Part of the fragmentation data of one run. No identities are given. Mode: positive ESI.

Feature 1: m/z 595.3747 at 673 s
> 33 % | 158.965	184.891	226.954	282.315	362.930	492.552	525.287
8–33 % | 121.100	142.060	202.903	216.936	259.920	264.266	284.292	294.941	315.136	320.860	388.852	469.347	509.282	526.294	548.276	563.270	563.346	573.009	576.617	591.189	592.616

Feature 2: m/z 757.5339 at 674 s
> 33 % | 103.078	158.965	255.154	319.913	340.889	395.759	432.928	469.925	489.325	628.414	755.461
8–33 % | 185.897	227.202	242.925	428.343	439.387	488.362	491.317	494.569	498.902	511.996	518.587	522.611	570.373	622.938	686.969	742.889	746.849

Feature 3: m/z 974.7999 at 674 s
> 33 % | 494.566	495.571
8–33 % | 226.952	242.922	362.924	430.916	498.898	522.599	702.865	838.838	840.856
≤ 8 % | 158.962	175.135	208.139	216.921	229.001	256.963	325.203	364.946	431.915	470.327	496.559	566.912	692.756	902.873	906.812	909.763	974.806

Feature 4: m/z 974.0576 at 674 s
> 33 % | 226.952	494.566
8–33 % | 107.966	158.963	228.957	362.927	430.915	495.566	496.569	522.598	530.467	530.539	532.085	566.883	634.870	702.863	770.852	771.834	830.583	903.546	906.819	963.154
≤ 8 % | 337.129	351.080	361.975	470.348	531.791	681.872

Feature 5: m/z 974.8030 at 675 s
> 33 % | 226.951	430.913	494.564	495.572
8–33 % | 147.104	294.951	362.926	388.852	401.932	431.916	469.335	469.922	470.914	498.902	515.894	522.595	523.595	526.339	530.458	531.462	566.899	571.357	673.339	702.868	797.569	838.838	960.561	971.588

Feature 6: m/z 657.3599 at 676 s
> 33 % | 657.368
8–33 % | 135.002	148.976	162.101	182.905	240.968	252.878	293.215	299.160	300.154	320.853	438.236	456.836	524.812	525.295	530.450	654.431	655.539
≤ 8 % | 107.086	158.962	200.946	203.028	373.243	447.910	546.491	571.486	654.875	655.385

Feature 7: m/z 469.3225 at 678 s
> 33 % | 469.327
8–33 % | 129.988	199.097	226.948	242.289	265.962	270.308	400.321	400.966	466.378	466.531	467.111	467.348	467.547
≤ 8 % | 156.981	273.127	302.188	316.157	329.181	332.950	392.325	393.224	399.163	411.193	427.281	467.388	467.439

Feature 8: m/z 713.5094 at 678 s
> 33 % | 226.954	713.516
8–33 % | 203.956	239.041	239.962	243.120	269.132	283.247	412.328	428.932	440.953	472.898	483.964	497.321	513.347	570.696	583.317	598.435	643.566	644.278	647.612	651.883	679.418	680.490	694.748	709.475	710.988	711.421

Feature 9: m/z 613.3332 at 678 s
> 33 % | 355.068	613.339
8–33 % | 136.110	147.067	158.965	166.050	175.098	184.986	216.927	252.873	266.998	281.050	299.068	309.161	320.874	341.017	357.076	407.854	459.179	493.556	499.930	548.363	576.860	578.128	579.861	610.191	610.418	611.191

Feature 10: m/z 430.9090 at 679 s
> 33 % | 226.952
8–33 % | 158.964	429.314
≤ 8 % | 129.984	133.085	149.022	150.029	151.119	182.892	227.954	228.956	294.943	297.085	318.873	320.862	345.153	353.216	361.183	362.917	399.254	415.258	417.264	428.227	428.252	428.744	429.170	429.206	429.241

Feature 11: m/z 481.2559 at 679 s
> 33 % | 481.261
8–33 % | 441.298
≤ 8 % | 133.089	163.114	184.885	217.099	226.950	254.283	257.269	284.303	285.307	292.159	311.215	343.222	357.072	365.321	396.427	399.258	409.157	417.110	417.155	417.260	439.465	442.085	442.297	443.298	478.495	479.263

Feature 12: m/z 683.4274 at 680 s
> 33 % | 683.432
8–33 % | 158.967	226.952	341.021	613.345	681.412
≤ 8 % | 139.077	199.102	200.106	207.022	208.038	209.035	210.142	247.208	280.287	307.811	359.032	362.938	476.010	495.259	498.913	513.238	521.571	522.591	592.083	618.414	669.284	681.060

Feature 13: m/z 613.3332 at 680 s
> 33 % | 613.338
8–33 % | 147.063	183.101	221.082	221.124	266.999	285.009	301.174	319.140	338.822	355.073	357.069	358.070	453.859	481.257	531.267	609.390	610.348	611.215	611.397
≤ 8 % | 283.056	356.074	415.027	430.896	522.587	537.220	577.155	610.766

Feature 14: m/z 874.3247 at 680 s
> 33 % | 226.950
8–33 % | 107.010	217.102	264.931	265.962	270.246	277.124	294.945	300.985	362.922	369.170	430.917	437.149	441.304	453.130	455.317	455.391	456.849	470.800	566.894	567.882	634.872	695.366	702.861	705.833	741.877	770.855	850.558

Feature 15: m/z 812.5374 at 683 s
> 33 % | 226.950
8–33 % | 135.002	245.120	265.965	294.973	312.171	362.927	371.269	385.156	401.947	404.930	430.913	433.955	461.049	477.810	504.337	522.608	561.868	573.390	589.496	592.898	628.394	673.887	676.167	694.029	758.018	759.488	810.782

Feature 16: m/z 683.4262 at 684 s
> 33 % | 683.436
8–33 % | 226.950	681.397
≤ 8 % | 133.083	150.874	177.110	201.231	216.971	217.106	254.160	259.182	315.174	362.919	418.466	429.084	430.924	431.281	453.389	494.568	514.250	551.738	558.853	569.370	596.412	597.555	604.400	679.406	681.520

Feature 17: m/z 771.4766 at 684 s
> 33 % | 158.964	226.952	362.927	430.919	498.900	566.888	634.887
8–33 % | 177.116	214.139	259.057	265.952	294.938	347.261	358.741	364.927	453.305	461.969	469.919	491.335	576.884	591.372	659.431	701.390	702.096	702.838	745.500	768.615	769.485

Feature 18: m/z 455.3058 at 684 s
> 33 % | 452.522	453.522	455.311
8–33 % | 141.131	181.125	184.889	184.913	226.244	228.263	230.246	252.881	283.174	289.087	337.861	413.036	419.753	453.281
≤ 8 % | 175.008	244.226	254.278	263.278	380.413	385.135	414.177	452.284	452.809	453.217	453.357

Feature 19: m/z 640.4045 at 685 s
> 33 % | 640.412
8–33 % | 108.077	122.092	158.964	226.957	231.105	265.960	287.153	311.314	327.212	335.246	363.939	398.929	431.914	503.823	503.944	505.187	555.236	569.318	571.317	601.321	607.889	636.457	637.419	637.899	638.346	638.405	638.601

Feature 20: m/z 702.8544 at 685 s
> 33 % | 226.952	430.913	566.889
8–33 % | 158.966	265.960	294.938	362.926	432.913	498.901	499.905	522.598	604.895	634.878	698.993	699.489
≤ 8 % | 228.952	247.206	268.962	431.916	451.269	470.927	552.407	568.898	569.301	688.138	699.552	700.483	700.791

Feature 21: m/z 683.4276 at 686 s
> 33 % | 683.433
8–33 % | 613.335
≤ 8 % | 115.075	186.081	197.975	199.088	209.038	226.951	254.157	263.187	280.244	285.019	301.177	327.142	336.932	356.091	366.247	391.900	430.904	433.334	479.971	547.063	549.366	586.287	615.513	616.956	680.947	681.422

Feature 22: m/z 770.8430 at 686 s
> 33 % | 226.952	362.925	430.916	634.879
8–33 % | 90.979	129.987	158.967	227.968	251.123	296.986	299.013	308.182	319.162	349.903	359.023	363.922	430.955	441.297	491.343	498.898	566.888	567.895	601.282	606.393	633.824	634.951	702.884	768.587

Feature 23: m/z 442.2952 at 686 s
> 33 % | 439.238	439.503	440.235	442.300
8–33 % | 171.006	199.085	226.115	227.194	243.055	275.110	304.979	316.161	348.787	372.993	406.208	419.231	438.490	439.168	439.329	440.503

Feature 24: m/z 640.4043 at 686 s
> 33 % | 122.096	149.993	200.946	226.952	247.115	265.961	283.254	297.985	300.985	301.172	355.262	377.160	391.837	401.931	407.178	418.201	459.312	462.799	487.249	509.279	557.357	569.304	571.243	574.482	606.893	637.409	637.532
8–33 % | 557.268

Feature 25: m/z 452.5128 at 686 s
> 33 % | 452.519
8–33 % | 175.014	230.250	239.158	254.283	268.267	275.200	314.959	316.986	317.216	387.981	395.228	419.244	436.482	449.217	450.377
≤ 8 % | 226.253	227.209	282.311	286.307	409.464	437.497	449.275	450.191	450.282	450.335	450.406

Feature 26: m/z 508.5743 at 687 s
> 33 % | 508.580
≤ 8 % | 129.981	158.964	172.069	236.993	239.244	243.129	252.260	254.288	265.958	272.321	305.146	307.194	312.371	317.128	371.150	383.214	437.230	438.233	441.306	463.242	469.310	473.114	473.301	505.281	506.238	506.558	506.793

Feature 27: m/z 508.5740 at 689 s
> 33 % | 441.301	506.562
8–33 % | 169.049	240.272	242.283	243.123	248.136	250.257	265.961	270.316	282.311	284.331	301.116	304.983	384.180	437.228	438.231	463.262	466.205	466.498	469.330	471.333	490.457	492.482	505.327	506.050	506.355	506.910

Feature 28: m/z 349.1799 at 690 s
> 33 % | 349.183
8–33 % | 347.170
≤ 8 % | 113.060	154.863	160.131	210.176	256.804	305.153	309.203	331.148	347.379

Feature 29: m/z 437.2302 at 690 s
> 33 % | 437.236
≤ 8 % | 249.212	253.878	301.176	303.114	320.872	372.175	391.202	399.250	406.220	419.839	434.288	435.216	435.338	435.694

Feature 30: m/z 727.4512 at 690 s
> 33 % | 727.459
8–33 % | 226.952	657.355	685.425	686.429
≤ 8 % | 184.894	191.140	206.145	216.924	252.875	311.222	311.299	324.905	364.740	379.998	430.042	437.266	438.303	524.827	554.382	592.845	605.271	648.336	660.832	702.878	723.483	724.422	725.491

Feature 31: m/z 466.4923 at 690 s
> 33 % | 463.282	466.497
8–33 % | 125.054	139.072	141.131	158.963	165.016	199.091	201.112	226.949	326.359	379.436	463.778	464.298	464.749
≤ 8 % | 129.981	141.995	144.133	214.235	215.087	252.880	253.174	351.181	362.929	391.195	459.175	464.483	464.792

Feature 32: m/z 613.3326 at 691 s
> 33 % | 613.340
8–33 % | 226.950	239.096	610.403	611.317
≤ 8 % | 107.082	107.963	147.065	150.127	158.959	189.093	221.076	223.085	250.947	268.300	270.967	283.037	284.327	311.296	340.959	355.065	406.954	481.273	522.760	577.137	593.397	610.576	611.485

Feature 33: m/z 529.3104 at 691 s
> 33 % | 158.963	226.953	526.293
8–33 % | 398.363	434.233	461.041	488.481	525.603	526.609	526.844	527.290	527.407	527.552
≤ 8 % | 78.963	153.073	217.106	273.242	305.167	325.113	333.714	346.119	380.464	386.227	453.249	473.262	488.867	523.311	527.533

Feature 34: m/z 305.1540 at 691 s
> 33 % | 305.158
8–33 % | 303.108
≤ 8 % | 103.067	126.978	172.119	223.040	301.679	302.115

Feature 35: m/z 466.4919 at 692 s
> 33 % | 466.496
8–33 % | 214.219	226.951	242.246	265.963	312.318	339.182	463.288	463.782	464.525	464.776
≤ 8 % | 158.975	200.241	215.075	228.224	228.950	260.831	264.936	270.276	283.170	317.078	333.954	383.170	397.284	428.326	461.707	463.376	464.298

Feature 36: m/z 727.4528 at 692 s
> 33 % | 727.457
8–33 % | 226.953	265.966	266.224	467.322	685.436	686.432	724.496
≤ 8 % | 158.969	161.084	223.956	229.962	252.873	253.073	270.979	280.167	293.099	371.096	388.850	456.880	540.357	639.366	656.408	665.942	693.436	713.107	723.508	725.174

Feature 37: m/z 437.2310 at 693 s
> 33 % | 437.236
≤ 8 % | 96.920	168.046	207.032	226.949	252.878	299.075	301.147	301.174	301.213	304.965	320.861	356.170	367.237	369.156	389.719	390.812	393.208	395.081	406.224	433.868	434.209	434.293	435.004	435.177	435.221	435.276	435.710

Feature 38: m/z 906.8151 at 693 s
> 33 % | 226.950	362.927
8–33 % | 129.986	158.962	227.980	336.935	430.916	439.270	441.294	469.920	489.329	537.920	566.886	634.879	686.441	702.861	770.850	902.607	903.561	904.569
≤ 8 % | 119.091	286.698	460.400	489.492	493.268	537.617	746.875	765.515

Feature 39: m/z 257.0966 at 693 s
> 33 % | 257.100
8–33 % | 189.083
≤ 8 % | 145.974	155.994	188.038

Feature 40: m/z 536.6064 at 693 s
> 33 % | 536.611
8–33 % | 226.952	265.962	284.330	333.957	337.205	359.057	370.165	450.102	458.971	534.319	534.566	534.589
≤ 8 % | 162.053	184.896	227.953	260.247	266.961	271.117	282.317	318.791	324.933	394.433	409.185	455.778	492.554	519.507	533.605

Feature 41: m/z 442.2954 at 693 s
> 33 % | 158.967	401.241	439.313	442.299
8–33 % | 185.896	275.108	301.178	315.148	316.164	320.678	353.384	372.162	372.262	385.300	387.910	406.217	423.299	439.224	440.236	440.278	440.489

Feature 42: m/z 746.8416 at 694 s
> 33 % | 746.845
8–33 % | 132.991	174.130	226.950	227.068	229.124	267.961	268.978	320.861	402.773	414.270	430.917	462.298	475.317	494.562	496.607	542.948	576.391	605.887	613.169	617.371	621.432	664.428	665.454	727.787	743.444	744.840	745.101

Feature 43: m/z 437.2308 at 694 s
> 33 % | 437.235
≤ 8 % | 93.066	122.116	127.034	132.986	173.076	177.081	184.887	214.256	233.930	236.990	240.270	252.872	287.072	301.177	301.963	302.181	308.954	320.865	321.866	372.178	374.250	395.208	396.990	434.284	435.181	435.221	435.293

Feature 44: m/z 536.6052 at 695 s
> 33 % | 536.611
8–33 % | 226.952	260.240	265.966	301.161	401.931	473.231	516.471	530.804	533.368	533.546	534.371	534.559
≤ 8 % | 266.978	270.315	282.313	283.318	294.938	297.308	325.116	341.186	439.199	451.797	458.949	471.801	490.439	517.485	533.327

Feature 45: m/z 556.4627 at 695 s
> 33 % | 556.471
8–33 % | 122.095	133.085	158.964	226.956	227.959	265.957	268.296	281.946	284.814	288.984	298.982	311.928	315.001	345.109	352.794	354.898	393.208	420.205	420.883	427.235	464.516	508.596	552.354	553.290	554.274	554.380	554.876

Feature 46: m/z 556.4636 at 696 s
> 33 % | 556.469
8–33 % | 553.350
≤ 8 % | 108.081	148.983	149.097	216.925	226.954	243.951	301.176	306.151	312.885	352.812	352.899	353.919	362.927	378.145	404.929	453.308	462.271	466.556	507.290	508.553	552.635	553.400	553.607	554.322	554.365	554.590

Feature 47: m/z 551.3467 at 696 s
> 33 % | 551.350
8–33 % | 157.058	254.279	465.241	481.266	482.268
≤ 8 % | 156.985	165.010	171.066	195.045	209.032	212.238	213.007	268.306	282.308	293.232	318.998	323.177	372.969	401.946	441.299	455.191	477.779	481.335	490.529	507.308	548.475	548.589

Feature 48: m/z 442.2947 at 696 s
> 33 % | 442.297
8–33 % | 127.112	139.074	200.100	200.965	214.069	217.105	221.245	242.208	245.051	273.189	275.100	280.917	303.139	306.897	316.157	353.229	371.168	375.213	399.216	399.242	399.301	439.238	439.494	439.787	440.242

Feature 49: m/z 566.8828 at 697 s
> 33 % | 226.951	362.926	430.914
8–33 % | 158.962	159.972	227.956	265.960	282.315	294.940	363.929	364.926	431.927	522.561	529.823	564.596	565.336	565.372
≤ 8 % | 210.150	256.261	260.102	283.321	286.920	432.940	439.503	498.890	534.837	560.928	564.358

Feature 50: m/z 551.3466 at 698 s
> 33 % | 551.352
8–33 % | 140.083	188.068	221.141	254.283	261.130	278.295	481.259	482.257	495.219
≤ 8 % | 122.096	186.086	203.110	209.038	236.904	256.263	261.108	276.928	298.343	383.197	483.261	503.125	503.248	505.749	540.916	541.861	548.628	549.369

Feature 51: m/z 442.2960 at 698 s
> 33 % | 406.733	439.231	440.240	442.299
8–33 % | 129.980	217.104	232.104	236.986	262.138	303.829	315.159	341.177	353.276	355.175	355.246	377.750	399.250	429.224	439.501	440.792

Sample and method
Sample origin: Cyanobacteria
Mass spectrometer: maXis
Study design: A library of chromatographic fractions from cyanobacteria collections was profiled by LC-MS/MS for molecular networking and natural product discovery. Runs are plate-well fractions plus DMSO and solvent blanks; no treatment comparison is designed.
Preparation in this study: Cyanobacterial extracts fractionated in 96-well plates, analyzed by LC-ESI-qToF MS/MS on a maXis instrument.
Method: LC-ESI-qToF MS/MS, maXis
Project: Cyanobacteria
Accession: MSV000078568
